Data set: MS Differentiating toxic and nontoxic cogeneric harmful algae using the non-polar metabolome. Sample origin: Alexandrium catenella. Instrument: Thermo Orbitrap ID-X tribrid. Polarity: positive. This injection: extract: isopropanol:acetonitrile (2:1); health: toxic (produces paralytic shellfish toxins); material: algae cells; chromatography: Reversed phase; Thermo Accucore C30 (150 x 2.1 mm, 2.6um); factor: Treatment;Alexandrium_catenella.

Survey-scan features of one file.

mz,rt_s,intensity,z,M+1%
1745.460,475,7.3e7,1,122
1771.475,475,5.4e7,1,122
1669.428,475,1.1e7,1,124
868.739,476,6.6e8,1,61
1719.444,476,3.0e7,1,125
899.710,477,9.4e6,-,-
1646.447,477,8.7e6,1,131
938.817,478,3.5e7,1,62
952.833,478,1.7e7,1,72
873.694,478,7.8e6,1,64
1797.491,478,6.0e6,1,134
920.770,479,2.0e8,1,64
946.786,479,8.0e7,1,63
990.848,479,1.8e7,1,77
1004.864,479,9.6e6,1,78
1016.864,479,6.6e6,1,60
970.786,480,5.4e7,1,68
925.725,480,5.6e6,1,73
944.770,480,5.5e6,1,67
875.710,482,5.9e6,1,64
901.725,482,5.2e6,1,56
870.755,482,2.1e8,1,60
896.770,482,2.0e8,1,64
844.739,482,6.7e7,1,60
940.833,482,2.5e7,1,63
966.848,482,2.1e7,1,67
954.848,482,1.5e7,1,63
980.864,482,1.1e7,1,72
914.817,482,9.0e6,1,59
1048.833,482,6.4e6,1,70
1724.471,482,5.4e6,-,-
1022.817,483,9.0e6,1,78
1200.895,484,4.2e7,1,95
1150.880,484,5.6e6,1,66
1647.444,484,7.0e6,1,114
908.770,484,6.5e6,1,53
799.678,485,1.3e7,1,61
794.723,486,9.2e8,1,55
1571.413,486,1.1e8,1,107
996.802,486,2.2e7,1,85
1576.368,486,8.2e6,1,125
549.488,486,7.5e6,1,44
495.441,486,5.8e6,1,46
850.786,486,5.3e6,1,56
768.708,486,1.1e8,1,54
864.802,486,7.5e7,1,60
878.817,486,4.6e7,1,52
1545.398,486,2.9e7,1,112
822.755,486,1.3e7,1,62
1597.428,486,1.1e7,1,119
838.786,486,1.0e7,1,64
852.802,486,6.6e6,1,61
970.786,487,8.0e6,-,-
1623.444,488,9.4e6,1,110
1673.459,488,7.9e6,1,111
1477.317,488,1.4e7,1,106
980.864,489,7.0e6,1,79
1699.475,489,5.3e6,1,122
896.770,490,2.2e8,1,62
846.754,490,2.1e8,1,58
700.627,490,2.0e8,1,45
870.755,490,7.0e7,1,65
916.833,490,1.7e7,1,69
998.817,490,1.2e7,1,60
966.848,490,1.1e7,1,73
930.848,490,9.8e6,-,-
1529.348,490,9.4e6,1,90
785.725,490,9.2e6,-,-
820.739,490,1.4e8,1,57
1074.848,490,3.0e7,1,75
683.601,490,1.6e7,1,42
1383.220,490,1.3e7,1,89
1503.333,490,8.3e6,1,95
849.764,490,6.4e6,1,18
1048.833,491,9.0e7,1,72
728.659,491,7.0e6,1,49
770.706,491,4.5e7,1,49
784.721,491,1.8e7,-,-
890.817,491,1.5e7,1,67
904.833,491,8.9e6,1,61
705.583,491,7.9e6,-,-
931.852,491,7.0e6,1,25
898.786,493,2.1e7,-,-
1100.864,494,1.6e7,1,73
942.849,494,1.2e7,1,67
956.864,494,6.4e6,1,75
1018.880,495,1.2e7,1,73
872.770,495,1.8e8,1,63
994.871,495,1.3e7,1,29
1032.895,495,7.0e6,1,85
948.801,496,2.7e8,1,68
922.786,496,1.3e9,1,66
1827.538,496,7.4e7,1,129
1777.520,496,2.7e7,1,113
1853.553,496,2.5e7,1,137
1751.507,496,1.7e7,1,130
1725.491,496,7.8e6,1,127
1801.522,497,4.8e7,1,130
896.770,498,5.0e8,1,63
1006.880,498,2.6e7,1,81
1775.507,498,1.7e7,1,100
870.755,498,9.0e6,1,51
992.864,499,5.4e7,1,67
927.741,499,1.1e7,1,62
966.848,499,3.5e7,1,68
980.864,499,1.8e7,1,74
901.726,500,5.8e6,1,67
1044.895,501,1.0e7,1,80
1058.911,501,7.3e6,1,71
1869.504,501,6.1e6,1,110
974.817,502,1.5e8,1,70
998.817,502,8.9e6,1,85
929.757,504,5.4e6,1,61
924.801,504,1.1e8,1,66
872.770,504,3.3e7,-,-
950.817,504,2.0e7,1,72
994.880,504,8.2e6,1,78
1000.833,504,6.7e6,1,71
1008.895,504,5.4e6,1,73
898.786,505,3.1e7,1,64
918.849,506,5.4e7,1,61
932.864,506,2.8e7,1,67
853.725,506,1.0e7,1,66
877.805,506,5.6e6,1,28
1659.450,507,6.2e6,1,59
848.770,508,9.2e8,1,58
1679.507,508,9.4e7,1,117
1653.491,508,1.8e8,1,112
549.488,508,1.3e7,1,37
523.472,509,6.1e6,1,33
822.755,509,8.7e8,1,55
1627.476,509,1.3e8,1,111
1601.460,509,1.8e7,1,108
796.739,510,5.8e7,1,50
892.833,510,4.6e7,1,63
906.849,510,2.6e7,1,61
1632.431,510,5.4e6,1,86
827.710,512,8.9e6,1,61
1705.522,512,9.2e6,1,127
874.786,513,2.2e8,1,60
900.801,513,1.7e7,1,60
944.864,513,1.9e7,1,72
958.880,513,1.2e7,1,62
972.802,514,6.4e6,1,68
898.786,514,2.4e7,1,66
1142.932,514,7.6e6,1,86
879.741,514,5.6e6,1,73
1154.911,517,1.4e8,1,85
1128.896,517,8.3e7,1,82
900.802,519,1.6e7,1,58
950.817,521,1.6e8,1,68
994.880,521,3.7e7,1,67
1008.895,521,2.1e7,1,69
1020.895,521,1.4e7,1,79
1034.911,521,8.6e6,1,72
924.802,522,3.9e8,1,64
929.757,522,1.2e7,1,61
1831.569,522,6.1e6,1,134
1002.849,524,2.2e8,1,73
1028.864,524,2.0e7,1,68
1072.927,524,1.5e7,1,74
1086.942,524,9.5e6,1,82
1007.804,525,9.4e6,1,68
976.833,526,6.6e7,1,70
478.389,527,5.3e6,-,-
714.619,528,5.5e6,1,61
926.817,529,5.8e6,1,75
902.817,530,7.8e7,1,63
946.880,530,6.3e7,1,65
881.756,530,1.3e7,1,69
972.895,530,6.3e6,1,57
960.895,531,3.3e7,1,71
1761.585,531,1.4e7,1,132
1735.569,531,1.2e8,1,125
876.802,532,9.4e8,1,62
577.519,533,1.2e7,1,38
850.786,534,6.7e8,1,59
1709.554,534,1.4e8,1,123
1683.538,534,8.2e7,1,121
1657.523,534,7.7e6,1,116
920.864,536,5.8e7,1,57
824.771,536,3.5e7,1,55
934.880,536,3.0e7,1,64
855.741,537,1.1e7,1,59
926.817,539,5.4e6,1,65
1156.927,541,2.5e7,1,88
1094.932,544,5.5e6,1,72
978.848,546,4.8e7,1,73
902.817,546,1.5e7,1,59
952.833,546,1.0e8,1,69
957.788,546,8.5e6,1,68
1022.911,547,6.9e6,1,74
1004.864,550,1.6e7,1,71
904.833,556,7.1e7,1,63
974.911,556,6.3e6,1,65
878.818,558,5.6e8,1,61
948.895,558,5.9e7,1,67
962.911,558,3.6e7,1,64
1739.601,558,3.2e7,1,134
883.772,558,1.5e7,1,59
